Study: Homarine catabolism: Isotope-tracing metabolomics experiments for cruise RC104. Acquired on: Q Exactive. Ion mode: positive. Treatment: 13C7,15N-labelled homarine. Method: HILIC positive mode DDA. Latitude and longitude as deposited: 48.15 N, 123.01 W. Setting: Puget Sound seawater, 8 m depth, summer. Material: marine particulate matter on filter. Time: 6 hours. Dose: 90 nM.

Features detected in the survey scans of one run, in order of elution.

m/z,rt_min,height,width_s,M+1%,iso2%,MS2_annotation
116.0021,14.14,8.3e4,189,-,-,
82.0143,14.16,7.7e4,7,-,-,
82.0143,14.28,8.6e4,20,-,-,
120.9724,14.33,9.0e4,110,-,-,
128.9535,14.33,8.2e4,110,-,-,
166.0460,14.41,2.4e5,198,-,-,
259.1472,14.41,1.9e5,191,-,-,
224.9789,14.46,1.1e5,7,-,-,
144.9820,14.64,1.8e5,323,-,-,
137.9830,14.64,1.5e5,29,-,-,
244.0234,14.66,8.0e5,36,-,-,
260.0009,14.66,5.4e5,34,-,-,
333.9681,14.66,1.7e5,25,5,12,
252.9767,14.66,1.4e5,24,-,-,
60.0644,14.66,1.4e5,27,-,-,
146.9802,14.66,9.1e4,233,-,-,
294.9747,14.66,7.9e4,21,-,-,
248.0213,14.68,5.9e6,17,0,9,
83.0609,14.68,2.5e6,199,5,-,
363.0150,14.68,1.7e6,14,0,13,
593.0027,14.68,1.3e6,13,7,21,
230.9948,14.68,1.2e6,14,-,-,
478.0090,14.68,1.1e6,14,4,17,
707.9966,14.68,7.7e5,13,10,26,
391.9578,14.68,3.5e5,21,14,22,
366.9089,14.68,2.2e5,23,3,16,
467.9218,14.68,1.3e5,19,10,13,
232.9906,14.68,1.2e5,16,-,-,
575.9763,14.68,9.1e4,13,-,-,
407.9354,14.68,8.6e4,20,-,-,
810.9067,14.68,7.1e4,16,24,48,
161.0589,14.68,6.9e4,17,-,-,
134.0247,14.68,6.9e4,17,-,-,
460.9823,14.68,6.3e4,13,-,-,
73.0848,14.68,6.2e4,295,-,-,
133.0277,14.70,9.6e6,17,0,5,
465.9254,14.70,4.4e5,20,-,-,
218.9744,14.70,2.9e5,36,5,-,
822.9903,14.70,2.9e5,13,30,40,
317.9906,14.70,1.9e5,24,13,18,
102.0341,14.70,8.6e4,408,-,-,
134.0270,14.70,7.7e4,19,-,-,
711.8904,14.70,7.5e4,17,-,-,
249.0210,14.70,7.1e4,16,-,-,
481.9028,14.72,1.8e5,21,-,-,
580.9192,14.72,1.7e5,19,16,32,
695.9129,14.72,1.6e5,16,19,38,
122.5472,14.72,8.2e4,110,-,-,
202.9969,14.74,4.8e5,36,13,12,
292.9416,14.74,3.0e5,27,-,-,
350.9313,14.74,1.3e5,23,16,29,
596.8967,14.74,1.1e5,20,-,-,
276.9641,14.76,3.5e5,29,13,16,
466.9259,14.76,6.3e4,21,-,-,
246.0212,14.79,9.5e4,36,-,-,
111.0393,14.79,8.5e4,33,-,-,
245.0240,14.81,8.7e4,33,16,-,
236.9849,14.81,8.1e4,37,-,-,
221.0074,14.84,1.7e5,37,-,-,
163.1327,15.00,1.6e5,485,-,-,
215.0807,15.12,9.3e4,14,-,-,
194.0844,15.12,8.0e4,184,12,-,
82.0143,15.35,7.2e4,22,-,-,
224.9788,15.70,1.1e5,99,-,-,
82.0143,16.15,8.2e4,23,-,-,
95.0495,16.32,6.7e4,14,-,-,
82.0142,16.60,7.8e4,18,-,-,
95.0495,16.60,7.0e4,10,-,-,
133.0971,16.68,1.5e5,27,5,-,
116.0707,16.70,8.8e4,26,-,-,
95.0495,16.75,6.7e4,9,-,-,
82.0143,16.87,8.1e4,11,-,-,
95.0495,17.13,7.3e4,27,-,-,
82.0143,17.16,8.3e4,21,-,-,
95.0495,17.30,7.7e4,28,-,-,
82.0143,17.39,8.7e4,30,-,-,
95.0495,17.79,7.1e4,20,-,-,
95.0495,18.07,8.2e4,7,-,-,
95.0495,18.22,8.4e4,11,-,-,
82.0142,18.31,8.0e4,7,-,-,
194.0844,18.36,6.9e4,339,-,-,
95.0495,18.43,8.7e4,11,-,-,
82.0142,18.48,8.9e4,10,-,-,
339.2637,18.60,1.1e5,463,-,-,
166.0460,18.69,1.9e5,48,-,-,
95.0495,18.76,8.4e4,7,-,-,
95.0495,18.90,9.4e4,10,-,-,
95.0495,19.02,1.0e5,15,-,-,
122.0063,19.07,1.8e5,224,-,-,
82.0143,19.28,8.8e4,40,-,-,
95.0495,19.33,1.0e5,13,-,-,
175.1188,19.40,9.7e4,44,8,-,Arginine; C6H14N4O2 [M+H]+
163.1327,19.68,1.5e5,76,-,-,
95.0495,19.68,1.3e5,17,-,-,
82.0143,19.68,9.9e4,18,-,-,
95.0495,19.78,1.3e5,8,-,-,
82.0143,19.89,9.2e4,8,-,-,
122.0064,19.94,1.8e5,76,-,-,
82.0143,20.01,9.5e4,14,-,-,
195.9742,20.01,9.4e4,453,-,-,
95.0495,20.11,1.2e5,10,-,-,
95.0495,20.25,1.3e5,10,-,-,
95.0495,20.48,1.2e5,13,-,-,
120.9723,20.60,9.9e4,356,-,-,
95.0495,20.62,1.2e5,10,-,-,
82.0143,20.62,1.0e5,17,-,-,
95.0495,20.74,1.3e5,9,-,-,
166.0460,20.76,2.1e5,93,-,-,
82.0143,20.76,1.0e5,11,-,-,
95.0495,20.97,1.3e5,11,-,-,
82.0143,21.02,1.1e5,10,-,-,
82.0143,21.12,9.8e4,7,-,-,
95.0495,21.21,1.4e5,16,-,-,
95.0495,21.49,1.4e5,17,-,-,
82.0143,21.54,1.0e5,28,-,-,
95.0495,21.70,1.7e5,24,-,-,
82.0143,21.94,1.1e5,46,-,-,
259.1472,22.42,8.1e5,95,13,4,
115.1231,22.42,4.1e5,1006,-,-,
95.0495,22.42,2.5e5,33,-,-,
72.0814,22.49,1.7e6,684,-,-,
82.0143,22.63,1.2e5,15,-,-,
95.0495,22.79,2.4e5,22,-,-,
143.0394,22.98,3.2e5,286,-,-,
197.0082,23.00,2.4e5,474,-,-,
181.0306,23.16,2.3e5,423,4,27,
231.9826,23.19,7.5e4,274,24,-,
74.0970,23.21,2.8e6,410,-,-,
82.0143,23.21,2.6e5,60,-,-,
155.9817,23.21,2.0e5,71,-,-,
123.0403,23.24,4.8e6,516,4,15,
141.0507,23.24,1.5e6,330,-,-,
124.0411,23.24,6.2e5,359,6,-,
119.0397,23.24,1.7e5,146,-,-,
312.9998,23.29,9.2e4,77,-,-,
102.0222,23.29,9.0e4,57,-,-,
142.0540,23.31,6.6e4,81,-,-,
75.1004,23.33,1.2e5,315,-,-,
95.0442,23.35,7.2e4,122,-,-,
97.9917,23.39,1.4e6,522,-,-,
143.0483,23.39,2.1e5,226,-,-,
116.0020,23.39,1.9e5,74,3,-,
142.0516,23.39,1.8e5,248,8,-,
95.0495,23.42,4.6e5,36,-,-,
120.0237,23.42,1.0e5,60,-,-,
100.0247,23.44,6.2e5,53,12,15,
166.0460,23.44,3.7e5,60,14,-,
94.5463,23.44,6.3e4,39,-,-,
182.0235,23.49,1.4e5,94,-,-,
118.0350,23.53,1.2e5,53,-,-,
220.9193,23.53,6.5e4,56,-,-,
260.9118,23.56,7.3e4,11,14,18,
157.0283,23.58,9.3e4,533,-,-,
140.9970,23.60,8.2e4,50,-,-,
143.0300,23.60,6.8e4,43,-,-,
106.9718,23.65,8.7e4,5,-,-,
95.0495,23.71,6.0e5,15,-,-,
137.9837,23.77,3.0e5,33,-,-,
122.0064,23.79,7.1e5,30,3,15,
94.0455,23.79,4.8e5,802,-,-,
96.9576,23.79,2.3e5,33,-,-,
116.1071,23.79,6.8e4,106,-,-,
162.9289,23.83,5.4e5,38,-,-,
123.0071,23.83,8.8e4,26,-,-,
120.9723,23.85,8.4e5,34,-,-,
163.0326,23.85,1.1e5,25,-,-,
161.9986,23.85,9.9e4,16,-,-,
165.0119,23.85,6.5e4,19,-,-,
61.0484,23.86,7.5e4,15,-,-,
203.9554,23.88,2.1e5,31,-,-,
97.0764,23.90,1.1e5,453,-,-,
140.9713,23.92,1.2e5,29,-,-,
136.9496,23.93,2.2e5,27,-,-,
188.9414,23.93,1.8e5,43,-,-,
202.9214,23.95,8.0e5,42,-,-,
187.9446,23.95,1.8e5,41,-,-,
484.8949,23.95,9.1e4,28,-,-,
332.9003,23.95,7.6e4,6,-,-,
128.9803,23.96,1.1e5,10,-,-,
122.9698,24.00,1.5e5,27,-,-,
121.9732,24.00,1.1e5,31,-,-,
111.0393,24.00,1.0e5,80,-,-,
73.0847,24.00,8.5e4,572,-,-,
129.3330,24.03,2.1e5,11,-,-,
128.9264,24.03,1.1e5,14,-,-,
129.0897,24.03,6.3e4,7,-,-,
130.9576,24.04,9.3e5,13,-,-,
180.9637,24.04,1.2e5,33,-,-,
759.8218,24.07,6.5e4,8,-,-,
374.8571,24.09,2.0e5,42,-,-,
112.0953,24.09,7.4e4,39,-,-,
90.5263,24.11,1.1e5,25,-,-,
128.9323,24.11,6.6e4,27,-,-,
128.9805,24.12,1.4e5,9,-,-,
334.8647,24.12,8.9e4,24,-,-,
352.8751,24.12,8.3e4,23,-,-,
128.8495,24.14,6.9e4,8,-,-,
128.9693,24.14,6.3e4,16,-,-,
126.1026,24.16,8.7e4,10,-,-,
95.0442,24.18,1.0e5,37,-,-,
602.8490,24.18,7.6e4,9,-,-,
854.7937,24.18,6.8e4,6,-,-,
216.0961,24.20,1.1e5,44,-,-,
232.1193,24.22,3.0e5,93,-,-,
134.1175,24.22,6.5e4,18,-,-,
128.5755,24.23,3.2e5,4,-,-,
129.3331,24.23,3.0e5,6,-,-,
440.8289,24.23,7.9e4,15,-,-,
382.8664,24.23,7.0e4,20,-,-,
128.9341,24.24,6.3e4,10,-,-,
139.1228,24.26,1.2e5,9,-,-,
823.7960,24.26,7.3e4,11,-,-,
531.8316,24.27,7.0e4,7,-,-,
128.9261,24.29,2.1e5,15,-,-,
895.7833,24.29,1.1e5,14,-,-,
126.1026,24.30,2.1e5,6,-,-,
97.0764,24.30,1.8e5,12,-,-,
98.0716,24.30,1.6e5,5,-,-,
770.8134,24.30,7.6e4,8,-,-,
583.8102,24.35,1.1e5,8,-,-,
216.0935,24.35,7.7e4,33,-,-,
359.8805,24.35,7.2e4,32,-,-,
94.5470,24.36,9.8e4,24,-,-,
128.8761,24.36,7.8e4,17,-,-,
885.2950,24.39,1.8e5,9,-,-,
424.8508,24.39,1.4e5,40,-,-,
605.7918,24.39,7.2e4,6,-,-,
129.0897,24.39,7.2e4,7,-,-,
214.9398,24.39,6.8e4,14,-,-,
615.8136,24.39,6.5e4,8,-,-,
518.3663,24.39,6.5e4,26,-,-,
74.0606,24.40,8.9e5,4,-,-,
128.9812,24.40,1.8e5,9,-,-,
101.0712,24.40,1.6e5,5,-,-,
509.8497,24.40,9.1e4,32,-,-,
697.3213,24.42,7.2e4,14,-,-,
854.2938,24.43,1.4e5,9,-,-,
812.8039,24.43,8.6e4,24,-,-,
572.8063,24.43,8.2e4,18,-,-,
549.3664,24.44,1.6e5,20,-,-,
667.7922,24.44,1.3e5,15,-,-,
128.9696,24.44,1.2e5,7,-,-,
128.9362,24.44,9.4e4,6,-,-,
440.8290,24.44,7.4e4,12,-,-,
549.8680,24.46,4.1e5,44,-,-,
748.8316,24.46,3.1e5,27,-,-,
128.9801,24.46,2.2e5,9,-,-,
147.9979,24.46,2.2e5,22,-,-,
591.8579,24.46,1.5e5,35,-,-,
404.8861,24.46,1.3e5,49,-,-,
124.0870,24.46,8.0e4,7,-,-,
447.3476,24.46,6.5e4,9,-,-,
190.9537,24.47,3.0e5,32,-,-,
128.9269,24.47,1.9e5,10,-,-,
863.8146,24.47,1.6e5,32,-,-,
444.9047,24.47,1.3e5,55,-,-,
709.7830,24.47,9.4e4,8,-,-,
106.0459,24.47,7.8e4,6,-,-,
488.8424,24.47,6.8e4,6,-,-,
129.3329,24.48,3.6e5,12,-,-,
354.8948,24.48,2.5e5,46,-,-,
495.8826,24.48,2.1e5,33,-,-,
686.3301,24.48,1.9e5,13,-,-,
398.8846,24.48,1.3e5,27,-,-,
215.0890,24.48,1.0e5,54,-,-,
655.3304,24.48,9.2e4,36,-,-,
359.8805,24.48,7.7e4,7,-,-,
235.8508,24.48,7.2e4,5,-,-,
853.7933,24.50,4.6e5,39,-,-,
538.3754,24.50,1.7e5,22,46,-,
875.7745,24.50,1.6e5,19,-,-,
771.7833,24.50,1.2e5,7,-,-,
802.8152,24.50,1.2e5,22,-,-,
781.3039,24.50,6.2e4,12,-,-,
633.8501,24.51,4.0e5,36,-,-,
517.8647,24.51,3.5e5,41,-,-,
843.3042,24.51,2.7e5,32,-,-,
465.8858,24.51,2.6e5,53,-,-,
844.7751,24.51,1.8e5,30,-,-,
739.8141,24.51,1.4e5,24,-,-,
866.7566,24.51,1.0e5,20,-,-,
103.0506,24.51,7.8e4,13,-,-,
659.7774,24.51,6.7e4,8,-,-,
592.8026,24.53,5.2e5,42,-,-,
633.3487,24.53,3.0e5,35,-,-,
644.8405,24.53,9.6e4,30,-,-,
102.9745,24.53,9.0e4,36,-,-,
102.0916,24.53,6.8e4,11,-,-,
198.1851,24.53,6.6e4,8,-,-,
822.7933,24.54,6.5e5,40,-,-,
559.8557,24.54,4.9e5,33,-,-,
801.8143,24.54,3.7e5,39,-,-,
832.3133,24.54,2.6e5,33,65,-,
550.8373,24.54,1.6e5,20,-,-,
686.8313,24.54,1.1e5,24,-,-,
613.3392,24.54,9.7e4,21,-,-,
656.8332,24.54,7.6e4,38,-,-,
835.7562,24.54,7.0e4,19,-,-,
554.8143,24.54,6.8e4,16,-,-,
698.7926,24.55,5.8e5,39,-,-,
664.3488,24.55,5.0e5,31,-,-,
675.3397,24.55,3.5e5,27,-,-,
581.8377,24.55,2.7e5,41,-,-,
128.8168,24.55,1.6e5,20,-,-,
718.8333,24.55,1.5e5,35,-,-,
100.0247,24.55,1.5e5,10,-,-,
238.0671,24.55,9.4e4,32,-,-,
145.0970,24.55,8.2e4,55,-,-,
121.9732,24.55,7.0e4,4,-,-,
884.7935,24.56,1.1e6,45,-,-,
738.8112,24.56,8.2e5,44,-,-,
314.9023,24.56,5.9e5,49,-,-,
706.3398,24.56,4.5e5,38,68,-,
435.8550,24.56,2.6e5,35,-,-,
612.8691,24.56,2.3e5,43,-,-,
696.8513,24.56,2.3e5,40,-,-,
128.9265,24.56,2.0e5,8,-,-,
764.7382,24.56,1.8e5,29,-,-,
185.1147,24.56,1.4e5,27,-,-,
770.8132,24.56,1.2e5,12,-,-,
129.0896,24.56,1.1e5,7,-,-,
602.8489,24.56,1.1e5,20,-,-,
215.0867,24.56,1.0e5,27,-,-,
105.9878,24.56,1.0e5,26,-,-,
739.3121,24.56,9.1e4,34,-,-,
593.8314,24.56,8.4e4,40,-,-,
751.7739,24.56,8.1e4,14,-,-,
519.8247,24.56,7.5e4,8,-,-,
64.0164,24.58,1.1e7,45,-,-,
548.8647,24.58,4.7e6,48,-,-,
654.8289,24.58,1.5e6,45,11,-,
105.0426,24.58,9.8e5,34,-,-,
447.8491,24.58,2.3e5,43,-,-,
553.8135,24.58,1.2e5,33,-,-,
813.7743,24.58,1.0e5,18,-,-,
720.7749,24.59,2.6e5,36,-,-,
634.8194,24.59,1.6e5,27,-,-,
634.8510,24.59,1.6e5,37,-,-,
605.7918,24.59,1.0e5,14,-,-,
823.2945,24.59,9.8e4,17,-,-,
685.8290,24.61,7.1e5,33,-,-,
782.7749,24.61,2.9e5,37,-,-,
420.8666,24.61,2.8e5,45,-,-,
728.3214,24.61,1.9e5,8,-,-,
885.7958,24.61,1.9e5,21,-,-,
791.7925,24.61,1.6e5,9,-,-,
677.8138,24.61,9.7e4,31,-,-,
128.8759,24.61,8.8e4,11,-,-,
87.0558,24.61,7.3e4,6,-,-,
821.3228,24.61,6.3e4,9,-,-,
610.8649,24.62,4.6e6,50,-,-,
674.8380,24.62,1.5e6,40,-,-,
789.8204,24.62,1.4e6,35,15,-,
530.8281,24.62,8.0e5,45,-,-,
537.8738,24.62,7.0e5,41,-,-,
769.8112,24.62,6.9e5,34,-,-,
506.8737,24.62,3.9e5,38,-,-,
580.3665,24.62,3.7e5,19,49,-,
528.8560,24.62,3.5e5,14,-,-,
277.0977,24.62,2.9e5,36,21,-,
874.3044,24.62,2.6e5,6,63,-,
665.8197,24.62,2.5e5,27,-,-,
128.9270,24.62,2.2e5,6,-,-,
519.8375,24.62,2.1e5,6,-,-,
833.7842,24.62,1.8e5,20,-,-,
812.3034,24.62,1.6e5,29,-,-,
644.3394,24.62,1.5e5,7,-,-,
645.8100,24.62,1.2e5,19,-,-,
895.7842,24.62,1.1e5,14,-,-,
855.7657,24.62,1.0e5,22,-,-,
824.7663,24.62,8.2e4,14,-,-,
507.3755,24.62,7.1e4,6,-,-,
380.8741,24.64,5.5e6,50,5,2,
464.8824,24.64,3.9e6,53,-,-,
694.8472,24.64,3.4e6,46,10,-,
486.8643,24.64,3.0e6,50,-,-,
800.8114,24.64,2.8e6,42,-,-,
570.8466,24.64,2.1e6,45,-,-,
747.8293,24.64,1.7e6,38,-,-,
758.8203,24.64,1.4e6,35,-,-,
831.8115,24.64,1.2e6,32,-,-,
842.8024,24.64,1.2e6,33,-,-,
873.8027,24.64,7.6e5,32,21,-,
727.8201,24.64,6.3e5,32,-,-,
614.8104,24.64,6.1e5,39,-,-,
358.8922,24.64,5.4e5,49,-,-,
319.9031,24.64,4.2e5,51,-,-,
759.3219,24.64,3.7e5,15,-,-,
499.8278,24.64,2.6e5,5,-,-,
275.9392,24.64,2.4e5,52,-,-,
820.8203,24.64,1.9e5,32,-,-,
826.7385,24.64,1.4e5,22,-,-,
583.8101,24.64,1.1e5,8,-,-,
823.7956,24.64,9.9e4,28,-,-,
699.7953,24.64,7.3e4,22,-,-,
632.8468,24.65,4.1e6,45,-,-,
716.8291,24.65,3.7e6,41,-,-,
621.8559,24.65,2.7e6,36,11,-,
663.8471,24.65,2.6e6,40,12,-,
778.8294,24.65,2.3e6,46,14,7,
